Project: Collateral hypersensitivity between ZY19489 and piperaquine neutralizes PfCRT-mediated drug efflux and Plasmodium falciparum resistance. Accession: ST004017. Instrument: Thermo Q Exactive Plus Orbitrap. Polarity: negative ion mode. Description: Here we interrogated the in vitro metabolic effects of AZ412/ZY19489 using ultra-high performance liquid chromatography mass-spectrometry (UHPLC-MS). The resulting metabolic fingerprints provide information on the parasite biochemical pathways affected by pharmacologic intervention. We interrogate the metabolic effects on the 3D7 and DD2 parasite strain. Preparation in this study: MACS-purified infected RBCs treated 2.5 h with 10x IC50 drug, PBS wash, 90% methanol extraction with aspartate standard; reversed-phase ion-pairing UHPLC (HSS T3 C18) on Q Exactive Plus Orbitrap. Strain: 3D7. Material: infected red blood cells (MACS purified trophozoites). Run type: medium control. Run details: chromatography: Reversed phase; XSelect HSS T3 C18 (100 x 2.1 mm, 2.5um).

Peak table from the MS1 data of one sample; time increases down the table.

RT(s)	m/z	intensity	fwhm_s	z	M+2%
205	244.014	8.4e4	15	-	-
205	204.943	5.6e4	20	-	-
206	134.047	2.0e5	233	-	-
206	146.034	6.1e4	3	-	-
218	176.057	8.8e4	8	-	-
219	202.988	7.0e4	21	-	-
231	132.015	6.3e4	4	-	-
232	114.020	1.2e5	15	-	-
232	88.040	2.2e5	9	-	-
232	115.004	2.0e5	9	-	-
232	436.053	1.0e5	9	1	-
232	442.070	8.0e4	10	1	-
233	265.068	1.6e5	7	-	-
233	142.088	1.4e5	285	-	-
234	186.078	9.7e4	9	-	-
234	231.956	9.6e4	9	-	-
237	229.999	7.8e4	35	-	-
238	214.034	2.3e5	35	-	-
239	200.018	6.2e4	34	-	-
246	135.045	4.3e5	338	-	-
246	155.108	1.7e5	326	-	-
254	170.083	1.3e5	228	-	-
258	127.002	6.6e4	85	-	-
277	184.098	6.1e4	237	-	-
279	116.036	8.4e4	8	-	-
280	219.078	5.7e5	7	1	-
290	425.082	6.3e5	5	1	8
290	447.064	7.1e4	6	-	-
293	155.002	2.8e5	90	-	-
298	274.105	1.4e5	6	1	-
314	186.052	1.4e5	5	-	-
314	202.988	1.3e5	84	1	-
316	136.041	6.4e4	14	-	-
321	217.003	4.4e5	88	1	-
323	185.155	8.0e4	310	-	-
323	173.984	5.9e4	4	-	-
323	234.006	5.5e4	5	-	-
324	249.971	6.1e4	4	-	-
325	326.995	9.6e4	4	-	-
325	144.030	1.5e5	4	-	-
326	171.041	2.2e5	4	-	-
326	209.961	2.0e5	4	-	-
326	257.820	1.8e5	24	-	-
326	255.823	1.7e5	25	-	-
326	249.979	1.0e5	118	-	-
326	158.046	6.8e4	4	-	-
326	259.816	6.4e4	23	-	-
326	211.958	6.2e4	3	-	-
326	225.926	5.6e4	3	-	-
327	223.849	1.2e5	27	-	-
327	201.802	4.7e5	40	-	-
327	221.853	1.9e5	27	-	-
327	160.842	1.1e5	52	-	-
327	162.839	1.0e5	53	-	-
327	179.841	6.8e4	25	-	-
328	193.816	2.4e5	40	-	-
328	219.856	1.4e5	30	-	-
328	179.842	7.4e4	28	-	-
328	201.889	5.9e4	24	-	-
329	258.158	2.7e5	35	1	18
329	242.140	1.1e5	283	-	-
329	181.838	7.9e4	23	-	-
329	257.164	5.5e4	35	-	-
330	230.177	3.7e5	309	-	-
330	171.139	1.7e5	326	-	-
330	418.231	1.6e5	35	1	-
330	177.845	1.0e5	29	-	-
330	199.134	9.2e4	314	-	-
330	196.812	8.1e4	40	-	-
330	281.249	1.3e5	291	-	-
330	422.225	1.0e5	35	-	-
330	200.806	5.5e4	38	-	-
331	144.870	9.3e4	33	-	-
332	256.161	3.9e5	36	-	-
332	204.092	1.5e5	44	-	-
332	199.171	1.2e5	310	-	-
332	253.218	6.1e4	198	-	-
333	146.867	1.0e5	31	-	-
333	253.102	3.0e5	35	1	-
334	366.162	1.6e5	35	-	-
335	201.101	1.2e5	44	-	-
335	213.150	8.9e4	302	-	-
336	171.103	6.0e5	324	-	-
336	255.099	2.9e5	35	1	-
336	213.186	7.8e4	313	-	-
336	174.957	7.2e4	32	-	-
336	341.209	6.4e4	284	-	-
337	364.165	3.2e5	35	-	-
337	149.061	1.0e5	361	-	-
337	223.146	5.6e4	289	-	-
338	146.033	2.2e5	37	-	-
338	274.153	6.0e4	39	-	-
338	298.203	5.8e4	286	-	-
340	227.202	2.3e5	314	-	-
340	203.099	7.9e4	42	-	-
340	272.156	8.8e4	37	-	-
341	420.228	2.0e5	36	-	-
341	354.230	1.0e5	286	-	-
342	233.155	6.4e4	205	-	-
342	239.129	5.8e4	208	-	-
343	283.265	1.5e5	232	1	-
343	144.035	3.4e5	36	-	-
343	362.168	2.4e5	35	1	-
343	241.218	1.1e5	217	-	-
343	183.103	7.4e4	314	-	-
344	257.096	1.0e5	35	-	-
345	313.057	5.7e4	32	-	-
346	225.114	6.8e4	296	-	-
350	185.119	9.4e4	287	-	-
354	279.233	5.6e4	193	-	-
357	207.078	4.0e5	8	1	-
357	243.055	1.2e5	7	1	34
357	190.051	1.1e5	7	-	-
359	216.093	7.5e4	56	-	-
360	154.929	3.4e5	22	-	-
360	156.926	1.1e5	22	-	-
360	252.906	7.6e4	25	-	-
361	206.870	8.2e4	17	-	-
363	88.048	1.4e5	43	-	-
376	136.892	2.6e5	39	-	-
376	153.869	1.8e5	27	-	-
376	135.895	9.6e4	38	-	-
379	155.866	1.2e5	26	-	-
388	194.942	7.9e4	12	-	-
391	200.049	1.8e5	7	1	32
391	147.045	1.6e5	5	1	-
391	262.049	6.0e5	7	1	-
393	194.942	1.2e5	6	-	-
393	96.980	7.9e4	5	-	-
396	194.965	5.6e4	4	-	-
396	159.966	1.5e5	10	-	-
396	194.927	8.1e4	2	-	-
397	156.103	3.9e5	8	-	-
397	98.974	2.4e5	13	-	-
397	292.916	7.8e4	11	-	-
398	194.975	6.8e4	7	-	-
400	194.942	1.9e5	10	-	-
400	194.917	5.6e4	8	-	-
401	134.047	2.0e5	8	-	-
402	158.926	1.1e5	9	-	-
403	157.087	3.9e5	8	-	-
403	98.974	3.5e5	4	-	-
403	174.947	1.3e5	12	-	-
404	196.951	5.9e5	12	-	-
405	194.942	2.7e5	7	-	-
405	194.966	1.2e5	3	-	-
405	194.926	1.2e5	4	-	-
405	195.020	5.9e4	10	-	-
405	141.092	3.4e5	2	-	-
405	194.975	1.3e5	9	-	-
406	98.974	4.0e5	4	-	-
406	156.991	2.0e5	12	-	-
406	176.932	6.0e4	10	-	-
407	141.092	3.0e5	4	-	-
408	194.927	2.2e5	4	-	-
408	194.918	1.3e5	6	-	-
408	194.963	9.9e4	5	-	-
408	164.072	3.7e5	3	-	-
408	194.967	2.0e5	3	-	-
408	292.915	1.6e5	6	-	-
408	292.887	9.9e4	4	-	-
408	292.959	9.1e4	3	-	-
408	194.973	6.8e4	4	-	-
409	194.872	6.2e4	5	-	-
410	194.975	1.2e5	5	-	-
410	164.072	3.8e5	3	-	-
410	156.991	2.3e5	4	-	-
410	96.944	1.4e5	2	-	-
410	194.965	1.4e5	6	-	-
410	194.874	8.2e4	3	-	-
411	171.103	4.7e5	19	-	-
411	157.087	4.2e5	17	-	-
411	141.092	3.5e5	44	-	-
411	114.056	3.0e5	25	-	-
411	134.895	3.0e5	5	-	-
411	134.047	2.3e5	11	-	-
411	143.108	1.4e5	45	1	-
411	174.947	1.3e5	8	-	-
412	196.895	3.0e5	40	-	-
412	292.887	7.0e4	8	-	-
412	292.916	1.8e5	9	-	-
412	194.558	7.5e4	5	-	-
413	158.926	1.8e5	11	-	-
413	195.020	8.2e4	10	-	-
413	116.929	2.3e5	6	-	-
414	220.943	6.4e4	6	-	-
415	145.087	2.4e5	10	-	-
415	96.956	5.9e4	5	-	-
416	121.030	6.0e5	4	-	-
416	194.975	1.5e5	3	-	-
416	194.965	1.2e5	3	-	-
416	98.974	5.7e5	11	-	-
416	218.140	3.5e5	7	-	-
416	176.932	9.4e4	18	-	-
417	194.976	1.4e5	3	-	-
417	194.982	6.3e4	3	-	-
418	134.047	2.2e5	20	-	-
418	194.957	7.2e4	19	-	-
418	194.934	7.0e4	8	-	-
419	157.124	4.2e5	6	-	-
419	174.947	1.5e5	6	-	-
419	194.874	9.5e4	9	-	-
420	156.103	2.9e5	38	-	-
420	156.991	2.9e5	9	-	-
420	194.928	1.5e5	7	-	-
420	121.030	5.1e5	2	-	-
420	159.965	2.5e5	23	-	-
420	158.926	2.1e5	8	-	-
420	194.958	8.1e4	8	-	-
420	194.937	7.2e4	6	-	-
420	292.873	6.8e4	8	-	-
421	194.952	3.9e5	7	-	-
422	200.098	5.5e5	2	-	-
422	194.975	1.6e5	4	-	-
422	195.021	1.0e5	3	-	-
422	292.976	7.5e4	20	-	-
423	158.926	2.5e5	13	-	-
423	292.916	2.2e5	27	-	-
423	194.954	1.5e5	12	-	-
423	292.937	7.1e4	17	-	-
423	218.140	3.5e5	3	-	-
423	114.056	3.1e5	9	-	-
423	178.940	2.3e5	39	-	-
423	194.963	9.6e4	4	-	-
423	176.939	8.4e4	19	-	-
424	121.030	6.2e5	5	-	-
424	157.124	4.6e5	2	-	-
424	134.895	3.3e5	13	-	-
424	89.024	2.0e5	64	-	-
424	139.980	1.5e5	37	-	-
424	140.977	6.1e5	22	-	-
425	218.140	3.7e5	6	-	-
425	156.991	3.1e5	5	-	-
425	490.882	1.6e5	32	-	-
425	588.860	8.7e4	30	-	-
426	200.098	5.6e5	5	-	-
426	157.124	5.5e5	10	-	-
426	171.103	4.2e5	40	-	-
426	145.087	2.5e5	9	1	-
426	116.929	2.2e5	15	-	-
426	782.810	1.6e5	34	-	-
426	398.887	1.3e5	33	-	-
426	122.966	5.8e4	31	-	-
427	292.871	7.9e4	15	-	-
427	230.176	2.1e5	40	-	-
428	195.951	2.0e5	42	-	-
428	195.021	8.5e4	7	-	-
429	194.919	1.7e5	2	-	-
429	176.932	1.1e5	8	-	-
429	194.928	1.5e5	11	-	-
430	156.991	3.2e5	9	-	-
430	131.091	2.1e5	6	-	-
430	292.931	1.8e5	26	-	-
430	174.947	1.6e5	22	-	-
430	141.056	1.4e5	3	1	-
430	121.030	5.6e5	7	-	-
430	496.864	2.4e5	43	-	-
430	495.868	7.8e4	21	-	-
430	194.934	6.0e4	2	-	-
431	98.974	5.1e5	14	-	-
431	134.895	3.5e5	2	-	-
431	194.970	7.8e4	2	-	-
431	135.045	3.4e5	6	-	-
431	292.916	1.8e5	15	-	-
432	194.967	1.1e5	11	-	-
432	194.558	7.7e4	4	-	-
432	194.977	7.6e4	7	-	-
432	292.888	7.1e4	17	-	-
432	194.872	5.5e4	4	-	-
433	116.929	1.6e5	3	-	-
433	194.926	1.2e5	9	-	-
433	178.973	8.4e4	52	-	-
434	130.944	7.2e4	38	-	-
434	512.824	9.4e4	25	-	-
434	176.932	8.2e4	12	-	-
435	194.943	3.5e5	13	-	-
435	757.922	1.3e5	33	-	-
435	144.030	8.0e4	22	-	-
435	610.801	7.6e4	24	-	-
436	135.045	3.0e5	31	-	-
436	157.124	3.6e5	5	-	-
436	218.140	3.1e5	2	-	-
436	159.041	8.7e4	13	-	-
436	176.933	6.1e4	5	-	-
437	121.030	5.1e5	8	-	-
437	196.895	3.1e5	21	-	-
437	194.975	1.2e5	12	-	-
437	194.928	1.2e5	8	-	-
437	132.030	8.2e4	14	-	-
437	194.932	7.3e4	5	-	-
438	134.047	2.1e5	4	-	-
438	158.926	1.6e5	6	-	-
438	194.966	1.3e5	4	-	-
438	139.980	9.7e4	5	-	-
438	194.920	8.5e4	4	-	-
438	292.961	6.3e4	8	-	-
438	194.942	2.4e5	8	-	-
438	194.976	8.2e4	8	-	-
440	134.951	7.6e4	17	-	-
442	159.965	2.6e5	5	-	-
442	194.943	1.5e5	4	-	-
442	706.815	1.1e5	14	-	-
443	510.860	2.9e5	18	-	-
443	608.837	1.9e5	18	-	-
443	624.802	7.0e4	19	-	-
443	96.980	6.0e4	3	-	-
444	412.883	6.3e5	15	-	-
444	314.906	5.8e5	8	-	-
444	141.017	3.0e5	15	1	-
444	208.075	1.4e5	4	-	-
444	153.869	7.9e4	10	-	-
445	201.101	1.9e5	8	-	-
445	526.825	6.0e4	12	-	-
445	428.848	5.6e4	9	-	-
446	216.929	4.0e5	8	-	-
446	201.802	2.9e5	5	-	-
446	252.906	1.3e5	7	-	-
446	171.041	1.1e5	11	-	-
446	216.093	8.5e4	27	-	-
446	217.003	5.9e4	8	-	-
446	162.839	6.2e4	7	-	-
446	268.871	5.8e4	7	-	-
447	135.895	1.9e5	8	-	-
447	193.816	1.3e5	7	-	-
447	132.901	9.0e4	5	-	-
447	420.228	7.3e4	31	-	-
447	160.842	6.8e4	7	-	-
447	154.929	4.2e5	14	-	-
447	156.926	1.4e5	15	-	-
447	264.174	1.3e5	5	1	-
447	137.892	6.6e4	8	-	-
448	136.892	5.1e5	11	-	-
448	265.169	1.9e5	4	-	-
448	270.140	1.1e5	5	-	-
448	218.108	7.6e4	4	-	-
448	250.158	7.6e4	13	-	-
449	272.137	7.7e4	4	-	-
449	267.166	5.9e4	5	-	-
449	204.092	2.8e5	33	-	-
449	231.803	6.7e4	6	-	-
450	218.140	3.3e5	25	-	-
450	141.056	1.4e5	32	1	-
450	234.803	1.0e5	6	-	-
450	236.800	1.0e5	6	-	-
450	233.800	6.8e4	6	-	-
450	234.799	6.3e4	6	-	-
450	230.801	5.7e4	8	-	-
450	157.087	3.4e5	32	-	-
450	228.804	7.0e4	6	-	-
450	232.802	6.4e4	6	-	-
450	284.156	6.3e4	6	-	-
451	174.957	6.2e4	22	-	-
457	173.057	1.3e5	9	-	-
457	362.168	6.7e4	25	-	-
460	89.024	3.6e5	14	-	-
465	272.156	1.9e5	22	-	-
466	274.153	1.3e5	23	-	-
467	267.012	2.7e5	6	1	10
468	129.056	2.5e5	17	-	-
468	253.102	9.8e4	29	1	95
468	261.158	6.1e4	19	-	-
468	195.080	6.6e4	20	-	-
469	146.033	1.0e5	31	-	-
469	156.067	8.1e4	81	-	-
470	259.161	3.5e5	19	-	-
470	92.928	1.7e5	29	-	-
470	209.059	1.3e5	23	-	-
470	266.135	7.7e4	23	-	-
470	282.148	6.0e4	24	-	-
470	316.169	5.7e4	22	-	-
471	194.096	1.3e5	23	-	-
471	364.165	8.4e4	26	-	-
471	248.143	7.0e4	32	-	-
472	89.024	5.6e5	13	-	-
472	144.067	3.8e5	14	-	-
472	158.083	2.6e5	13	-	-
472	145.051	2.5e5	18	-	-
472	173.082	2.4e5	88	-	-
472	187.098	2.4e5	18	-	-
472	131.035	2.3e5	17	-	-
472	264.138	2.3e5	23	-	-
472	262.122	2.2e5	19	1	31
472	212.130	1.1e5	35	1	-
472	333.112	6.9e4	22	1	-
472	157.026	5.5e4	5	-	-
473	260.155	4.5e5	20	-	-
473	119.035	2.6e5	12	-	-
473	159.067	2.0e5	18	-	-
473	130.051	1.6e5	44	-	-
473	144.035	1.6e5	30	-	-
473	146.867	1.0e5	14	-	-
473	166.064	8.2e4	20	-	-
473	318.185	5.6e4	23	-	-
473	116.036	5.5e5	11	-	-
473	144.870	1.1e5	14	-	-
474	87.045	5.5e5	2	-	-
474	165.016	3.3e5	2	-	-
474	135.031	9.5e4	16	-	-
474	127.996	9.0e4	2	-	-
474	160.062	6.6e4	18	-	-
